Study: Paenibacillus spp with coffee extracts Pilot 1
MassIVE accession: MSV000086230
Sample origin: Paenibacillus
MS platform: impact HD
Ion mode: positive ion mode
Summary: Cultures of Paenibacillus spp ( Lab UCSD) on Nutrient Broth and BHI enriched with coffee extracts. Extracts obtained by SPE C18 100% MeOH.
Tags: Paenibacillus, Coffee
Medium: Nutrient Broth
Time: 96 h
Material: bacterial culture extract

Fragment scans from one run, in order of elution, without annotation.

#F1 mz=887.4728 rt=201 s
	picco 887.4736: 1000
	picco 772.4084: 137
	picco 627.3506: 141
	picco 552.3718: 121
	picco 481.2818: 120
	picco 480.2765: 595
	picco 383.2207: 247
	picco 366.2123: 114
	picco 365.2082: 614
	picco 360.1812: 120
	picco 337.2116: 443
	picco 261.1055: 124
	picco 252.1161: 97
	picco 245.1095: 108
	picco 233.1090: 121
	picco 229.1353: 332
	picco 217.1110: 82
	picco 211.1216: 180
	picco 183.1244: 215
	picco 155.0534: 145
	picco 136.0442: 99
	picco 120.0469: 106

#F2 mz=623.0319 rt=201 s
	picco 623.0328: 765
	picco 558.0153: 333
	picco 541.0056: 92
	picco 540.0039: 1000
	picco 477.9849: 369
	picco 475.9900: 214
	picco 457.9764: 60
	picco 455.9824: 200
	picco 415.9654: 121
	picco 413.9698: 132
	picco 393.9619: 223
	picco 353.9465: 54
	picco 351.9487: 98
	picco 331.9413: 120
	picco 326.1952: 48
	picco 290.9130: 49
	picco 289.9287: 76
	picco 229.1346: 170
	picco 211.1218: 88
	picco 183.1242: 98
	picco 120.0474: 66
	picco 86.0569: 50

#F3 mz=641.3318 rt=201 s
	picco 439.2852: 80
	picco 342.2269: 42
	picco 298.1614: 222
	picco 266.0976: 55
	picco 230.1378: 122
	picco 229.1343: 1000
	picco 217.1125: 55
	picco 211.1221: 163
	picco 201.1006: 127
	picco 183.1241: 269
	picco 173.1027: 104
	picco 120.0471: 51
	picco 86.0570: 47
	picco 70.0222: 112

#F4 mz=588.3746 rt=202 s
	picco 588.3743: 181
	picco 472.2950: 62
	picco 471.2916: 183
	picco 443.2958: 117
	picco 441.3004: 140
	picco 359.2048: 139
	picco 358.2017: 468
	picco 324.2153: 183
	picco 246.1129: 200
	picco 245.1096: 1000
	picco 231.1501: 178
	picco 227.1548: 89
	picco 218.1154: 117
	picco 217.1122: 703
	picco 212.1255: 87
	picco 211.1222: 605
	picco 199.1571: 135
	picco 184.1271: 78
	picco 183.1242: 608
	picco 120.0472: 292
	picco 86.0570: 207
	picco 70.0222: 126

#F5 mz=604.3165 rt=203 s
	picco 604.3170: 57
	picco 377.1640: 54
	picco 376.2122: 54
	picco 376.1596: 215
	picco 358.1484: 54
	picco 268.1484: 185
	picco 245.1100: 59
	picco 230.1376: 103
	picco 229.1343: 1000
	picco 229.0799: 82
	picco 217.1117: 81
	picco 211.1220: 88
	picco 201.0825: 91
	picco 183.1243: 179
	picco 143.0887: 45
	picco 129.0698: 48
	picco 120.0471: 169
	picco 104.0167: 75
	picco 86.0570: 54
	picco 70.0221: 117

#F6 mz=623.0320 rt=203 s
	picco 623.0320: 544
	picco 558.0150: 232
	picco 541.0076: 60
	picco 540.0040: 746
	picco 477.9849: 272
	picco 475.9892: 157
	picco 455.9817: 131
	picco 439.2851: 108
	picco 415.9644: 101
	picco 413.9698: 120
	picco 393.9621: 170
	picco 351.9493: 66
	picco 331.9426: 83
	picco 289.9290: 59
	picco 282.1652: 286
	picco 230.1380: 146
	picco 229.1343: 1000
	picco 211.1219: 195
	picco 185.1034: 119
	picco 183.1244: 293
	picco 157.1055: 99
	picco 70.0223: 83

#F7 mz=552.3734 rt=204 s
	picco 552.3716: 57
	picco 342.2270: 44
	picco 324.2146: 87
	picco 230.1374: 143
	picco 229.1342: 1000
	picco 212.1250: 65
	picco 211.1217: 509
	picco 184.1270: 56
	picco 183.1239: 410
	picco 120.0468: 43
	picco 86.0566: 100
	picco 70.0221: 131

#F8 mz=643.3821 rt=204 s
	picco 643.3799: 82
	picco 512.2820: 73
	picco 484.2874: 84
	picco 399.1948: 117
	picco 371.1986: 85
	picco 343.2295: 216
	picco 342.2269: 819
	picco 302.1348: 151
	picco 284.1235: 218
	picco 274.1385: 82
	picco 245.1673: 151
	picco 245.1095: 107
	picco 229.1341: 193
	picco 217.1120: 158
	picco 212.1249: 106
	picco 211.1220: 678
	picco 184.1276: 126
	picco 183.1241: 1000
	picco 155.0528: 570
	picco 127.0541: 271
	picco 120.0471: 119
	picco 70.0221: 116

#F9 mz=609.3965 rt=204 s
	picco 511.2852: 81
	picco 439.2845: 66
	picco 381.2395: 44
	picco 353.2442: 49
	picco 269.1514: 71
	picco 268.1489: 339
	picco 230.1380: 157
	picco 229.1344: 1000
	picco 211.1219: 133
	picco 183.1239: 327
	picco 171.0857: 60
	picco 143.0884: 85
	picco 129.0699: 40
	picco 120.0472: 80
	picco 86.0570: 60
	picco 70.0220: 124

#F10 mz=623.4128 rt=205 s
	picco 558.0142: 321
	picco 541.0053: 96
	picco 540.0032: 1000
	picco 477.9845: 389
	picco 475.9889: 217
	picco 457.9774: 59
	picco 455.9817: 167
	picco 439.2850: 58
	picco 415.9651: 131
	picco 413.9691: 130
	picco 393.9615: 218
	picco 351.9480: 90
	picco 331.9413: 112
	picco 289.9287: 68
	picco 282.1649: 175
	picco 230.1376: 82
	picco 229.1344: 601
	picco 211.1219: 128
	picco 185.1035: 68
	picco 183.1240: 197
	picco 157.1051: 56
	picco 70.0221: 76

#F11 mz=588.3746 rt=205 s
	picco 588.3741: 161
	picco 471.2914: 156
	picco 443.2960: 113
	picco 441.3005: 130
	picco 359.2048: 130
	picco 358.2017: 439
	picco 324.2155: 182
	picco 263.1215: 196
	picco 246.1126: 204
	picco 245.1094: 1000
	picco 231.1501: 200
	picco 227.1550: 89
	picco 218.1153: 140
	picco 217.1120: 729
	picco 212.1250: 103
	picco 211.1220: 699
	picco 199.1568: 135
	picco 184.1270: 102
	picco 183.1241: 740
	picco 120.0471: 369
	picco 86.0569: 302
	picco 70.0223: 192

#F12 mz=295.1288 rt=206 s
	picco 222.1062: 150
	picco 131.0389: 63
	picco 130.0331: 151
	picco 121.0509: 74
	picco 120.0469: 1000
	picco 112.9997: 113
	picco 103.0179: 104

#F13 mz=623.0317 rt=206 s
	picco 623.0314: 763
	picco 558.0151: 348
	picco 541.0067: 94
	picco 540.0035: 1000
	picco 477.9833: 386
	picco 475.9885: 245
	picco 457.9773: 75
	picco 455.9807: 217
	picco 415.9643: 141
	picco 413.9690: 144
	picco 393.9615: 259
	picco 353.9443: 53
	picco 351.9497: 105
	picco 331.9406: 126
	picco 302.1356: 56
	picco 290.9129: 51
	picco 289.9270: 70
	picco 269.9193: 49
	picco 229.1340: 103
	picco 211.1217: 73
	picco 183.1238: 86
	picco 86.0564: 45

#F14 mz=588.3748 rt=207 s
	picco 588.3740: 161
	picco 471.2917: 144
	picco 443.2967: 114
	picco 441.3010: 106
	picco 359.2048: 121
	picco 358.2011: 400
	picco 324.2157: 223
	picco 264.1248: 104
	picco 263.1218: 820
	picco 246.1131: 191
	picco 245.1097: 950
	picco 231.1501: 220
	picco 218.1154: 110
	picco 217.1122: 750
	picco 212.1257: 134
	picco 211.1224: 949
	picco 199.1571: 129
	picco 184.1272: 135
	picco 183.1241: 1000
	picco 120.0474: 432
	picco 86.0570: 368
	picco 70.0222: 314

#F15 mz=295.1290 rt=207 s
	picco 222.1069: 177
	picco 131.0388: 63
	picco 130.0334: 152
	picco 121.0508: 78
	picco 120.0472: 1000
	picco 112.9993: 131
	picco 110.0362: 66
	picco 103.0179: 95
	picco 91.0157: 62
	picco 70.0222: 47

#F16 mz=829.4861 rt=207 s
	picco 829.4858: 509
	picco 713.4071: 146
	picco 712.4052: 346
	picco 685.4240: 146
	picco 600.3228: 143
	picco 599.3165: 436
	picco 581.3053: 116
	picco 571.3233: 181
	picco 486.2300: 283
	picco 458.2369: 135
	picco 457.2396: 118
	picco 442.3046: 289
	picco 441.2999: 1000
	picco 389.1721: 244
	picco 361.1773: 442
	picco 324.2155: 445
	picco 245.1096: 135
	picco 242.0942: 436
	picco 231.1499: 280
	picco 217.1120: 341
	picco 211.1222: 776
	picco 183.1242: 563

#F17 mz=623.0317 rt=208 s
	picco 623.0318: 810
	picco 558.0148: 350
	picco 541.0057: 96
	picco 540.0038: 1000
	picco 477.9842: 386
	picco 475.9891: 214
	picco 457.9788: 63
	picco 455.9817: 209
	picco 415.9645: 138
	picco 413.9684: 145
	picco 393.9622: 229
	picco 353.9436: 44
	picco 351.9486: 91
	picco 331.9411: 122
	picco 302.1357: 44
	picco 290.9114: 45
	picco 289.9281: 70
	picco 269.9200: 46
	picco 229.1344: 53
	picco 211.1218: 51
	picco 183.1234: 76
	picco 120.0471: 49

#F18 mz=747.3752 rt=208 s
	picco 744.4586: 203
	picco 627.3758: 135
	picco 513.2858: 106
	picco 469.2386: 126
	picco 443.3059: 207
	picco 442.3034: 281
	picco 441.3013: 156
	picco 376.1768: 258
	picco 325.2188: 134
	picco 324.2154: 137
	picco 261.1057: 450
	picco 234.1115: 159
	picco 233.1084: 1000
	picco 231.1500: 125
	picco 212.1252: 250
	picco 211.1221: 462
	picco 184.1274: 182
	picco 183.1243: 400
	picco 155.0528: 247
	picco 127.0543: 114
	picco 86.0570: 110
	picco 70.0221: 111

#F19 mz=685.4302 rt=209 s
	picco 685.4294: 230
	picco 568.3467: 119
	picco 456.2635: 81
	picco 455.2596: 235
	picco 442.3038: 160
	picco 441.3008: 537
	picco 427.2631: 83
	picco 358.2014: 77
	picco 342.1691: 272
	picco 325.2186: 83
	picco 324.2156: 393
	picco 246.1130: 105
	picco 245.1097: 653
	picco 231.1503: 300
	picco 227.1551: 69
	picco 217.1121: 411
	picco 212.1250: 142
	picco 211.1221: 1000
	picco 184.1271: 90
	picco 183.1242: 811
	picco 86.0572: 93
	picco 70.0221: 75

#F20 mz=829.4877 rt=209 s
	picco 829.4852: 392
	picco 712.4074: 274
	picco 685.4265: 131
	picco 684.4081: 120
	picco 600.3221: 121
	picco 599.3178: 322
	picco 581.3074: 117
	picco 571.3212: 156
	picco 486.2302: 273
	picco 458.2347: 120
	picco 457.2378: 110
	picco 442.3046: 232
	picco 441.3008: 1000
	picco 389.1732: 187
	picco 361.1766: 376
	picco 324.2162: 430
	picco 245.1100: 125
	picco 242.0945: 438
	picco 231.1500: 272
	picco 217.1125: 332
	picco 211.1221: 742
	picco 183.1242: 486

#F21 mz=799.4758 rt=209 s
	picco 799.4736: 317
	picco 683.3957: 184
	picco 682.3925: 350
	picco 570.3099: 144
	picco 569.3049: 364
	picco 541.3098: 233
	picco 456.2182: 199
	picco 442.3050: 265
	picco 441.3002: 1000
	picco 428.2261: 209
	picco 427.2417: 208
	picco 360.1820: 254
	picco 359.1604: 192
	picco 331.1642: 446
	picco 324.2157: 419
	picco 231.1500: 333
	picco 229.1342: 192
	picco 217.1127: 392
	picco 212.0815: 580
	picco 211.1223: 875
	picco 183.1243: 650
	picco 70.0223: 156

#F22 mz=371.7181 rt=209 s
	picco 370.2017: 126
	picco 302.1357: 246
	picco 285.1272: 149
	picco 284.1234: 721
	picco 274.1387: 191
	picco 268.1484: 82
	picco 256.1263: 149
	picco 245.1092: 197
	picco 223.1233: 194
	picco 217.1118: 351
	picco 211.1214: 232
	picco 195.1253: 221
	picco 184.1274: 93
	picco 183.1241: 702
	picco 156.0558: 87
	picco 155.0530: 1000
	picco 127.0540: 531
	picco 120.0473: 193
	picco 118.0524: 186
	picco 86.0569: 458
	picco 72.0380: 103
	picco 70.0223: 199

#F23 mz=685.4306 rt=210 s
	picco 685.4293: 191
	picco 568.3480: 88
	picco 455.2596: 211
	picco 442.3037: 147
	picco 441.3005: 500
	picco 427.2637: 78
	picco 360.1812: 106
	picco 358.2016: 75
	picco 342.1700: 266
	picco 325.2190: 81
	picco 324.2153: 368
	picco 246.1132: 104
	picco 245.1097: 684
	picco 231.1500: 298
	picco 229.1337: 129
	picco 217.1125: 427
	picco 212.1254: 137
	picco 211.1221: 1000
	picco 184.1277: 104
	picco 183.1243: 832
	picco 86.0568: 92
	picco 70.0221: 84

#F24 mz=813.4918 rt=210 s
	picco 813.4910: 563
	picco 697.4115: 168
	picco 696.4093: 331
	picco 685.4305: 122
	picco 668.4142: 138
	picco 584.3255: 155
	picco 583.3222: 424
	picco 555.3277: 184
	picco 470.2350: 281
	picco 442.3031: 260
	picco 442.2400: 146
	picco 441.3009: 1000
	picco 441.2450: 140
	picco 373.1769: 222
	picco 345.1802: 438
	picco 324.2155: 450
	picco 245.1092: 160
	picco 231.1501: 290
	picco 226.0978: 513
	picco 217.1124: 482
	picco 211.1220: 821
	picco 183.1241: 613

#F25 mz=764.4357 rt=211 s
	picco 764.4349: 1000
	picco 667.3704: 18
	picco 666.3654: 70
	picco 665.3649: 199
	picco 647.3547: 21
	picco 620.3638: 20
	picco 619.3582: 42
	picco 552.2795: 46
	picco 506.2663: 22
	picco 463.2847: 18
	picco 425.2315: 16
	picco 326.1941: 36
	picco 324.2125: 17
	picco 263.1202: 25
	picco 245.1090: 18
	picco 229.1344: 74
	picco 211.1226: 50
	picco 183.1241: 47
	picco 155.0519: 16
	picco 129.0698: 25
	picco 120.0467: 28
	picco 86.0566: 20

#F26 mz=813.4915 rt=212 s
	picco 813.4882: 486
	picco 697.4091: 133
	picco 696.4102: 293
	picco 584.3237: 143
	picco 583.3228: 344
	picco 555.3280: 175
	picco 470.2347: 200
	picco 442.3026: 291
	picco 442.2396: 145
	picco 441.3004: 1000
	picco 373.1772: 215
	picco 345.1811: 415
	picco 324.2154: 452
	picco 245.1102: 154
	picco 231.1504: 287
	picco 229.1346: 183
	picco 226.0984: 421
	picco 217.1125: 430
	picco 211.1219: 970
	picco 183.1238: 803
	picco 120.0476: 127
	picco 70.0219: 155

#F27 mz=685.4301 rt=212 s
	picco 685.4297: 200
	picco 473.2721: 200
	picco 455.2612: 237
	picco 442.3039: 117
	picco 441.3009: 410
	picco 360.1809: 415
	picco 342.1702: 320
	picco 324.2156: 296
	picco 263.1224: 262
	picco 246.1136: 111
	picco 245.1100: 610
	picco 231.1502: 239
	picco 229.1346: 501
	picco 217.1127: 504
	picco 212.1249: 98
	picco 211.1219: 1000
	picco 197.1042: 100
	picco 183.1240: 848
	picco 169.1065: 118
	picco 120.0472: 131
	picco 86.0565: 188
	picco 70.0223: 133

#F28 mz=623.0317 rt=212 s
	picco 623.0316: 822
	picco 558.0148: 348
	picco 541.0046: 92
	picco 540.0035: 1000
	picco 477.9841: 401
	picco 475.9887: 216
	picco 457.9774: 56
	picco 455.9817: 196
	picco 415.9644: 141
	picco 413.9696: 154
	picco 395.9572: 44
	picco 393.9619: 245
	picco 373.9552: 51
	picco 353.9442: 54
	picco 351.9492: 89
	picco 331.9417: 140
	picco 291.9249: 45
	picco 290.9127: 47
	picco 289.9280: 72
	picco 269.9206: 45
	picco 125.9587: 42

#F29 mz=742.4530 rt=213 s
	picco 742.4526: 229
	picco 625.3698: 227
	picco 597.3738: 141
	picco 512.2834: 221
	picco 484.2877: 201
	picco 442.3039: 182
	picco 441.3006: 686
	picco 399.1940: 253
	picco 371.1995: 155
	picco 370.2025: 100
	picco 324.2154: 368
	picco 302.1355: 198
	picco 284.1240: 241
	picco 245.1100: 141
	picco 231.1501: 296
	picco 217.1115: 138
	picco 212.1250: 120
	picco 211.1219: 1000
	picco 184.1272: 106
	picco 183.1242: 861
	picco 155.0527: 505
	picco 127.0542: 212

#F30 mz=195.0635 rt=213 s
	picco 195.0635: 272
	picco 154.0449: 66
	picco 138.0352: 1000
	picco 124.0793: 40
	picco 123.0095: 137
	picco 110.0363: 193
	picco 83.0202: 63

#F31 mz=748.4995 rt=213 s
	picco 748.4990: 321
	picco 521.3492: 82
	picco 520.3466: 148
	picco 492.3497: 90
	picco 440.2875: 64
	picco 439.2841: 218
	picco 421.2737: 78
	picco 409.1992: 85
	picco 407.2582: 117
	picco 324.2141: 61
	picco 310.1994: 119
	picco 308.1821: 71
	picco 230.1364: 120
	picco 229.1343: 1000
	picco 212.1238: 60
	picco 211.1221: 323
	picco 197.1054: 189
	picco 183.1246: 330
	picco 169.1069: 99
	picco 120.0466: 63
	picco 86.0571: 99
	picco 70.0224: 107

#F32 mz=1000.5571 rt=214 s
	picco 1000.5558: 1000
	picco 773.4086: 85
	picco 772.4097: 175
	picco 744.4091: 102
	picco 740.4372: 108
	picco 594.3680: 200
	picco 593.3649: 510
	picco 562.2618: 53
	picco 512.2803: 57
	picco 505.2402: 52
	picco 439.2835: 53
	picco 366.2123: 62
	picco 365.2079: 344
	picco 338.2131: 58
	picco 337.2120: 301
	picco 261.1063: 103
	picco 252.1157: 72
	picco 233.1078: 52
	picco 229.1339: 234
	picco 217.1112: 52
	picco 211.1221: 66
	picco 183.1236: 91

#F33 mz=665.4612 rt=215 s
	picco 440.2876: 46
	picco 439.2842: 143
	picco 437.3039: 41
	picco 342.2282: 52
	picco 325.2174: 46
	picco 324.2148: 204
	picco 230.1371: 123
	picco 229.1342: 1000
	picco 227.1550: 176
	picco 211.1217: 229
	picco 199.1575: 101
	picco 183.1242: 309
	picco 86.0572: 67
	picco 70.0222: 79

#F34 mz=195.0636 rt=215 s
	picco 195.0639: 251
	picco 154.0430: 66
	picco 138.0352: 1000
	picco 123.0093: 119
	picco 110.0357: 267
	picco 109.0037: 55
	picco 98.0234: 44
	picco 83.0207: 51
	picco 70.0218: 41

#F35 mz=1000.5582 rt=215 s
	picco 1000.5579: 1000
	picco 998.5547: 54
	picco 773.4086: 93
	picco 772.4093: 212
	picco 744.4067: 109
	picco 740.4371: 113
	picco 594.3674: 181
	picco 593.3636: 509
	picco 441.2977: 64
	picco 439.2892: 58
	picco 366.2132: 57
	picco 365.2069: 345
	picco 360.1826: 68
	picco 337.2117: 293
	picco 324.2183: 59
	picco 261.1078: 80
	picco 245.1101: 62
	picco 233.1101: 83
	picco 229.1348: 246
	picco 211.1212: 86
	picco 183.1239: 169
	picco 155.0511: 63

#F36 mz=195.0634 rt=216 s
	picco 195.0635: 266
	picco 154.0426: 63
	picco 138.0349: 1000
	picco 132.9268: 52
	picco 123.0090: 171
	picco 110.0354: 276
	picco 109.0043: 52
	picco 83.0197: 67
	picco 70.0226: 42

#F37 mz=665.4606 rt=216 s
	picco 665.4592: 57
	picco 439.2842: 132
	picco 437.3055: 45
	picco 342.2260: 180
	picco 326.1942: 66
	picco 325.2177: 56
	picco 324.2157: 226
	picco 230.1375: 113
	picco 229.1341: 1000
	picco 227.1541: 180
	picco 212.1262: 45
	picco 211.1214: 373
	picco 199.1564: 96
	picco 184.1275: 48
	picco 183.1240: 453
	picco 136.0437: 59
	picco 129.0704: 76
	picco 120.0473: 68
	picco 110.0350: 43
	picco 86.0569: 114
	picco 70.0226: 121

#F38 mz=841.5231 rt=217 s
	picco 841.5192: 853
	picco 724.4424: 324
	picco 685.4304: 198
	picco 612.3560: 132
	picco 611.3549: 309
	picco 583.3537: 169
	picco 498.2682: 185
	picco 455.2602: 143
	picco 442.3036: 246
	picco 441.3001: 1000
	picco 373.2134: 428
	picco 324.2157: 441
	picco 302.1353: 202
	picco 254.1315: 282
	picco 245.1041: 242
	picco 231.1490: 245
	picco 229.1343: 189
	picco 217.1120: 534
	picco 211.1218: 943
	picco 183.1245: 530
	picco 155.0540: 176
	picco 70.0219: 146

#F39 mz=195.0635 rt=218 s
	picco 195.0635: 248
	picco 154.0451: 61
	picco 139.0388: 44
	picco 138.0349: 1000
	picco 132.9264: 56
	picco 123.0089: 181
	picco 110.0358: 323
	picco 109.0045: 70
	picco 83.0203: 67
	picco 70.0229: 42

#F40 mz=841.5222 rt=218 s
	picco 841.5182: 722
	picco 724.4374: 252
	picco 611.3555: 363
	picco 498.2648: 201
	picco 455.2592: 196
	picco 442.3050: 248
	picco 441.3012: 947
	picco 373.2134: 305
	picco 324.2155: 546
	picco 302.1339: 177
	picco 254.1308: 251
	picco 245.1070: 392
	picco 244.1089: 184
	picco 231.1497: 218
	picco 229.1344: 518
	picco 217.1117: 541
	picco 211.1226: 1000
	picco 183.1240: 884
	picco 155.0529: 203
	picco 120.0477: 230
	picco 86.0565: 214
	picco 70.0225: 231

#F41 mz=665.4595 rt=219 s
	picco 439.2830: 42
	picco 435.2531: 40
	picco 407.2554: 44
	picco 323.1655: 46
	picco 322.1630: 290
	picco 239.1196: 57
	picco 230.1375: 135
	picco 229.1341: 1000
	picco 211.1218: 73
	picco 183.1240: 219
	picco 70.0224: 79

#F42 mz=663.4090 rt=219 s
	picco 439.2846: 40
	picco 323.1660: 61
	picco 322.1629: 281
	picco 239.1193: 63
	picco 230.1373: 144
	picco 229.1342: 1000
	picco 211.1222: 60
	picco 183.1244: 206
	picco 70.0220: 115

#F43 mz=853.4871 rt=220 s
	picco 736.4057: 103
	picco 624.3212: 194
	picco 623.3185: 446
	picco 596.3253: 168
	picco 595.3227: 449
	picco 511.2336: 105
	picco 510.2306: 363
	picco 482.2356: 86
	picco 442.3031: 93
	picco 441.3010: 385
	picco 414.1771: 204
	picco 413.1742: 802
	picco 386.1812: 171
	picco 385.1776: 682
	picco 324.2150: 208
	picco 266.0968: 365
	picco 231.1501: 98
	picco 229.1348: 70
	picco 217.1123: 88
	picco 211.1217: 358
	picco 184.1265: 104
	picco 183.1240: 1000

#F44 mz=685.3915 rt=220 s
	picco 685.3909: 1000
	picco 574.3124: 12
	picco 573.3077: 98
	picco 572.3038: 302
	picco 475.2484: 36
	picco 461.2687: 36
	picco 429.2394: 35
	picco 348.1787: 14
	picco 322.1637: 14
	picco 230.1367: 14
	picco 229.1337: 95
	picco 211.1221: 24
	picco 183.1231: 30
	picco 136.0441: 14
	picco 129.0694: 15
	picco 120.0465: 25
	picco 86.0571: 15
	picco 70.0222: 12

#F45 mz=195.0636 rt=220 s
	picco 195.0632: 246
	picco 154.0431: 68
	picco 138.0351: 1000
	picco 123.0095: 168
	picco 110.0359: 223
	picco 109.0040: 47
	picco 83.0201: 68
	picco 70.0220: 49

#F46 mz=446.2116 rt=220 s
	picco 446.2123: 221
	picco 423.1275: 53
	picco 397.6814: 53
	picco 397.1755: 197
	picco 396.6757: 379
	picco 396.1822: 55
	picco 374.6721: 64
	picco 374.1689: 118
	picco 373.6705: 255
	picco 360.1714: 53
	picco 349.1346: 83
	picco 318.1284: 131
	picco 317.1254: 1000
	picco 283.0920: 94
	picco 274.0850: 104
	picco 271.1126: 57
	picco 129.0708: 92
	picco 120.0468: 85
	picco 110.0350: 117
	picco 86.0578: 129
	picco 72.0386: 82
	picco 70.0220: 55

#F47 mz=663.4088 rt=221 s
	picco 323.1651: 67
	picco 322.1627: 262
	picco 239.1194: 75
	picco 230.1370: 143
	picco 229.1342: 1000
	picco 211.1224: 58
	picco 183.1242: 210
	picco 70.0220: 152

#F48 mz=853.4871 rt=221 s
	picco 625.3715: 94
	picco 624.3215: 135
	picco 623.3184: 338
	picco 596.3290: 127
	picco 595.3220: 305
	picco 511.2342: 105
	picco 510.2302: 260
	picco 442.3015: 126
	picco 441.3006: 561
	picco 414.1772: 163
	picco 413.1739: 663
	picco 387.2289: 110
	picco 386.1810: 128
	picco 385.1777: 604
	picco 324.2151: 226
	picco 266.0959: 344
	picco 231.1498: 151
	picco 229.1339: 163
	picco 217.1122: 164
	picco 211.1221: 440
	picco 184.1280: 112
	picco 183.1242: 1000

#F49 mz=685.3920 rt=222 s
	picco 685.3911: 1000
	picco 682.3592: 20
	picco 573.3066: 95
	picco 572.3038: 333
	picco 476.2529: 18
	picco 475.2475: 46
	picco 461.2646: 32
	picco 429.2380: 40
	picco 342.1710: 17
	picco 263.1212: 25
	picco 244.1127: 18
	picco 229.1339: 95
	picco 211.1225: 60
	picco 183.1233: 91
	picco 155.0510: 32
	picco 147.0460: 19
	picco 136.0455: 22
	picco 129.0709: 38
	picco 120.0469: 68
	picco 110.0356: 30
	picco 86.0576: 56
	picco 70.0222: 42

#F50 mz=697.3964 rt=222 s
	picco 470.2431: 86
	picco 469.2387: 341
	picco 467.2596: 136
	picco 441.2426: 159
	picco 376.2157: 82
	picco 372.1821: 175
	picco 356.1489: 140
	picco 354.1708: 152
	picco 326.1949: 174
	picco 324.2161: 74
	picco 257.1111: 536
	picco 229.1308: 206
	picco 212.1230: 88
	picco 211.1222: 627
	picco 201.1164: 209
	picco 184.1277: 148
	picco 183.1240: 1000
	picco 132.0491: 91
	picco 120.0467: 83
	picco 116.0359: 92
	picco 86.0570: 185
	picco 70.0219: 195

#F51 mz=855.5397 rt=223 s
	picco 855.5393: 740
	picco 738.4561: 246
	picco 685.4288: 159
	picco 626.3736: 135
	picco 625.3703: 353
	picco 597.3736: 174
	picco 512.2833: 211
	picco 484.2859: 136
	picco 442.3042: 248
	picco 441.3007: 1000
	picco 413.1731: 163
	picco 387.2301: 336
	picco 385.1793: 133
	picco 324.2163: 544
	picco 302.1349: 149
	picco 268.1484: 193
	picco 245.1087: 182
	picco 231.1502: 249
	picco 229.1346: 199
	picco 217.1118: 407
	picco 211.1221: 837
	picco 183.1241: 843

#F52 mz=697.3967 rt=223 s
	picco 469.2385: 284
	picco 467.2596: 111
	picco 441.2400: 143
	picco 372.1817: 128
	picco 356.1481: 167
	picco 354.1679: 148
	picco 326.1953: 118
	picco 263.1216: 135
	picco 257.1106: 428
	picco 245.1102: 135
	picco 244.1098: 121
	picco 229.1323: 260
	picco 212.1235: 99
	picco 211.1215: 617
	picco 201.1149: 248
	picco 184.1271: 104
	picco 183.1240: 1000
	picco 129.0706: 183
	picco 120.0474: 118
	picco 110.0358: 105
	picco 86.0560: 189
	picco 70.0226: 207

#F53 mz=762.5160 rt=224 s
	picco 762.5190: 156
	picco 536.3753: 58
	picco 534.3636: 90
	picco 440.2889: 75
	picco 439.2847: 262
	picco 423.2877: 81
	picco 421.2739: 118
	picco 342.2272: 62
	picco 326.2314: 63
	picco 325.2169: 66
	picco 324.2149: 193
	picco 310.1992: 78
	picco 308.1822: 59
	picco 230.1364: 142
	picco 229.1341: 1000
	picco 213.1374: 108
	picco 211.1217: 368
	picco 183.1247: 404
	picco 129.0696: 64
	picco 120.0465: 81
	picco 86.0560: 110
	picco 70.0220: 75

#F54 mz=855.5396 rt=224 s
	picco 855.5396: 604
	picco 738.4600: 164
	picco 626.3688: 165
	picco 625.3701: 385
	picco 597.3768: 215
	picco 512.2864: 289
	picco 484.2890: 225
	picco 442.3024: 194
	picco 441.3003: 651
	picco 415.2255: 157
	picco 387.2294: 245
	picco 324.2163: 516
	picco 302.1379: 163
	picco 268.1484: 214
	picco 245.1104: 222
	picco 231.1495: 266
	picco 229.1342: 266
	picco 217.1114: 345
	picco 211.1217: 1000
	picco 183.1236: 618
	picco 155.0527: 187
	picco 70.0217: 144

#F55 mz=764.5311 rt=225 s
	picco 534.3242: 100
	picco 506.3303: 87
	picco 439.2842: 146
	picco 422.2410: 73
	picco 421.2373: 359
	picco 393.2406: 63
	picco 324.2141: 43
	picco 324.1779: 96
	picco 230.1373: 118
	picco 229.1343: 1000
	picco 211.1218: 188
	picco 184.1259: 58
	picco 183.1240: 465
	picco 86.0570: 41
	picco 70.0222: 82

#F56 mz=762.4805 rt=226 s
	picco 534.3250: 74
	picco 506.3319: 83
	picco 439.2835: 178
	picco 422.2404: 76
	picco 421.2363: 326
	picco 393.2383: 78
	picco 324.2141: 42
	picco 324.1789: 110
	picco 230.1376: 143
	picco 229.1346: 1000
	picco 211.1219: 192
	picco 184.1278: 60
	picco 183.1234: 526
	picco 120.0467: 48
	picco 86.0566: 84
	picco 70.0222: 92

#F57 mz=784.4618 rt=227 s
	picco 784.4621: 1000
	picco 781.3985: 30
	picco 672.3807: 57
	picco 671.3751: 151
	picco 461.2707: 35
	picco 360.1805: 26
	picco 324.2141: 32
	picco 245.1140: 33
	picco 244.1098: 32
	picco 229.1348: 91
	picco 217.1125: 25
	picco 211.1212: 72
	picco 183.1234: 81
	picco 171.0486: 32
	picco 147.0462: 28
	picco 143.0868: 29
	picco 136.0450: 46
	picco 129.0694: 48
	picco 120.0479: 66
	picco 110.0363: 31
	picco 86.0579: 35
	picco 70.0223: 39

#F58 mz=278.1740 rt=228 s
	picco 278.1742: 270
	picco 234.1159: 101
	picco 233.1122: 628
	picco 219.0906: 103
	picco 218.0874: 632
	picco 217.0798: 135
	picco 205.0779: 544
	picco 204.0698: 373
	picco 203.0625: 353
	picco 193.0762: 159
	picco 192.0667: 261
	picco 191.0611: 1000
	picco 190.0532: 85
	picco 179.0596: 376
	picco 178.0521: 309
	picco 155.0569: 381
	picco 141.0396: 93
	picco 129.0376: 244
	picco 117.0356: 639
	picco 115.0199: 158
	picco 105.0338: 560
	picco 91.0156: 486

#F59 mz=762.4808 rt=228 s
	picco 504.2608: 175
	picco 488.2940: 141
	picco 439.2789: 111
	picco 421.2413: 141
	picco 412.2724: 191
	picco 337.2139: 134
	picco 254.1376: 102
	picco 245.1118: 106
	picco 244.1120: 121
	picco 230.1385: 99
	picco 229.1347: 1000
	picco 226.0967: 154
	picco 213.1044: 99
	picco 211.1222: 352
	picco 189.0642: 152
	picco 183.1243: 531
	picco 155.0532: 103
	picco 136.0443: 217
	picco 129.0699: 385
	picco 120.0470: 217
	picco 86.0573: 168
	picco 70.0233: 204

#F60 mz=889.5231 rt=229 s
	picco 889.5108: 288
	picco 663.3728: 136
	picco 550.2815: 252
	picco 455.2599: 130
	picco 454.2246: 155
	picco 453.2283: 660
	picco 441.3001: 278
	picco 439.2860: 181
	picco 425.2302: 271
	picco 421.2181: 125
	picco 412.2794: 144
	picco 342.1760: 145
	picco 324.2160: 308
	picco 302.1369: 168
	picco 244.1100: 117
	picco 230.1376: 117
	picco 229.1334: 1000
	picco 217.1130: 160
	picco 211.1222: 430
	picco 183.1243: 653
	picco 86.0597: 106
	picco 70.0222: 195
